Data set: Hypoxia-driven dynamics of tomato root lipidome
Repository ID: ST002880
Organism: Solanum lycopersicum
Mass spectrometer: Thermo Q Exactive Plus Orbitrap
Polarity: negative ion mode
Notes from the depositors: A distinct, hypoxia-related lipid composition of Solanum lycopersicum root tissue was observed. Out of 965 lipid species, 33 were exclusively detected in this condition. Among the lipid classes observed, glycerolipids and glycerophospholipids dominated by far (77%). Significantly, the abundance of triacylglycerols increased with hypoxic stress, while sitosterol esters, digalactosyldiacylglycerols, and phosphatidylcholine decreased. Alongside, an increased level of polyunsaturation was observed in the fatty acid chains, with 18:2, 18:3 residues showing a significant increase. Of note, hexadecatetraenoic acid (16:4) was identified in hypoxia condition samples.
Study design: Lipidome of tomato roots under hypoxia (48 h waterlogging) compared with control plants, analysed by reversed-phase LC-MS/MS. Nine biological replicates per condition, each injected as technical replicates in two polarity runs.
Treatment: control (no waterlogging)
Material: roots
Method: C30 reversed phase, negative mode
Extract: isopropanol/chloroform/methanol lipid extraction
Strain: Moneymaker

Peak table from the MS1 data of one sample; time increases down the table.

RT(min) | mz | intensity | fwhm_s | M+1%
3.67 | 168.8353 | 2.7e5 | 19 | -
3.67 | 172.8292 | 2.2e5 | 19 | -
3.67 | 195.8102 | 2.2e5 | 18 | -
3.67 | 277.8749 | 1.1e5 | 13 | -
3.67 | 450.9462 | 1.1e5 | 10 | -
3.67 | 455.9424 | 8.9e4 | 14 | -
3.67 | 116.9229 | 8.1e4 | 6 | -
3.67 | 132.8667 | 8.0e4 | 24 | -
3.70 | 131.0338 | 4.3e5 | 10 | -
3.70 | 197.8073 | 2.7e5 | 22 | -
3.70 | 122.0235 | 1.6e5 | 187 | -
3.70 | 448.9497 | 1.6e5 | 8 | -
3.70 | 128.9273 | 1.4e5 | 66 | -
3.70 | 453.9455 | 8.4e4 | 14 | -
3.70 | 146.9302 | 8.4e4 | 54 | -
3.70 | 163.0391 | 8.3e4 | 43 | -
3.73 | 145.9301 | 6.4e5 | 322 | -
3.73 | 439.2856 | 4.3e5 | 30 | 32
3.75 | 469.0072 | 1.1e5 | 14 | -
3.75 | 520.1558 | 7.9e4 | 26 | -
3.78 | 144.9162 | 9.5e4 | 10 | -
3.81 | 200.8508 | 1.0e5 | 46 | -
3.86 | 346.2042 | 6.4e5 | 26 | -
3.86 | 100.9245 | 4.2e5 | 40 | -
3.86 | 459.1937 | 3.5e5 | 16 | 24
3.86 | 635.3891 | 8.9e4 | 37 | -
3.86 | 112.9462 | 8.2e4 | 21 | -
3.86 | 459.2688 | 7.8e4 | 11 | -
3.89 | 142.9279 | 7.1e5 | 473 | -
3.89 | 602.2198 | 2.2e5 | 18 | 32
3.89 | 190.9205 | 1.6e5 | 66 | -
3.89 | 505.1842 | 1.5e5 | 11 | 36
3.89 | 115.9150 | 1.3e5 | 21 | -
3.91 | 114.9327 | 4.6e5 | 24 | -
3.91 | 446.1405 | 1.9e5 | 24 | 32
3.94 | 537.3282 | 2.7e5 | 14 | 28
3.97 | 531.3054 | 3.1e5 | 34 | 38
3.97 | 301.2175 | 1.4e5 | 22 | -
3.97 | 491.2741 | 9.4e4 | 30 | 46
3.97 | 430.1453 | 7.7e4 | 18 | -
4.05 | 197.8073 | 1.7e5 | 10 | -
4.05 | 115.8787 | 1.2e5 | 43 | -
4.05 | 195.8102 | 1.0e5 | 10 | -
4.05 | 408.0229 | 7.4e4 | 24 | -
4.07 | 473.2699 | 1.4e5 | 27 | 34
4.07 | 144.9282 | 9.7e4 | 24 | -
4.07 | 174.8281 | 9.7e4 | 13 | -
4.10 | 121.0282 | 2.9e5 | 144 | -
4.10 | 158.9823 | 8.4e4 | 11 | -
4.10 | 434.3124 | 8.0e4 | 10 | -
4.10 | 400.1412 | 8.0e4 | 24 | -
4.13 | 170.8324 | 4.8e5 | 11 | -
4.13 | 168.8353 | 3.1e5 | 11 | -
4.13 | 172.8292 | 2.2e5 | 11 | -
4.13 | 144.9164 | 9.5e4 | 48 | -
4.15 | 617.3785 | 1.8e5 | 45 | 46
4.18 | 591.3627 | 1.0e5 | 16 | -
4.21 | 116.9236 | 8.7e4 | 35 | -
4.23 | 835.4340 | 3.0e5 | 21 | 41
4.23 | 384.1248 | 7.7e4 | 22 | -
4.31 | 422.1405 | 6.8e5 | 21 | 30
4.34 | 133.9224 | 6.3e5 | 35 | -
4.34 | 377.1428 | 3.8e5 | 21 | 21
4.34 | 373.1051 | 1.7e5 | 13 | -
4.34 | 277.2174 | 1.7e5 | 11 | -
4.37 | 163.1116 | 2.7e5 | 16 | -
4.37 | 371.2160 | 1.4e5 | 16 | -
4.37 | 457.2454 | 1.1e5 | 19 | -
4.37 | 317.2336 | 9.6e4 | 8 | -
4.37 | 249.9781 | 8.4e4 | 16 | -
4.39 | 339.2114 | 1.0e5 | 13 | -
4.39 | 603.3689 | 1.0e5 | 13 | -
4.39 | 515.2373 | 8.5e4 | 18 | -
4.42 | 306.2076 | 1.1e5 | 22 | -
4.42 | 328.1282 | 1.1e5 | 19 | -
4.42 | 877.5100 | 8.3e4 | 11 | -
4.45 | 453.2261 | 3.3e5 | 21 | 39
4.45 | 581.2640 | 1.8e5 | 26 | 47
4.45 | 509.1573 | 1.4e5 | 13 | 37
4.45 | 445.2088 | 1.3e5 | 27 | -
4.45 | 344.2807 | 1.1e5 | 11 | -
4.45 | 749.4728 | 8.3e4 | 14 | 75
4.47 | 569.2148 | 8.3e5 | 22 | 49
4.47 | 423.2907 | 2.3e5 | 13 | -
4.47 | 115.9595 | 1.2e5 | 75 | -
4.47 | 554.1545 | 9.8e4 | 19 | -
4.47 | 159.0390 | 9.4e4 | 55 | -
4.47 | 627.2532 | 8.5e4 | 27 | 57
4.47 | 819.4718 | 7.7e4 | 11 | -
4.50 | 599.2953 | 1.2e5 | 22 | 42
4.50 | 158.9809 | 9.6e4 | 21 | -
4.50 | 513.2762 | 9.5e4 | 13 | -
4.53 | 397.2749 | 8.2e5 | 21 | 33
4.53 | 618.1967 | 2.0e5 | 11 | 35
4.53 | 162.0246 | 1.4e5 | 27 | -
4.53 | 163.0283 | 1.1e5 | 26 | -
4.53 | 633.2461 | 8.1e4 | 11 | 55
4.55 | 664.1868 | 1.1e5 | 11 | 32
4.55 | 471.3805 | 1.1e5 | 14 | 40
4.55 | 421.2321 | 8.2e4 | 29 | -
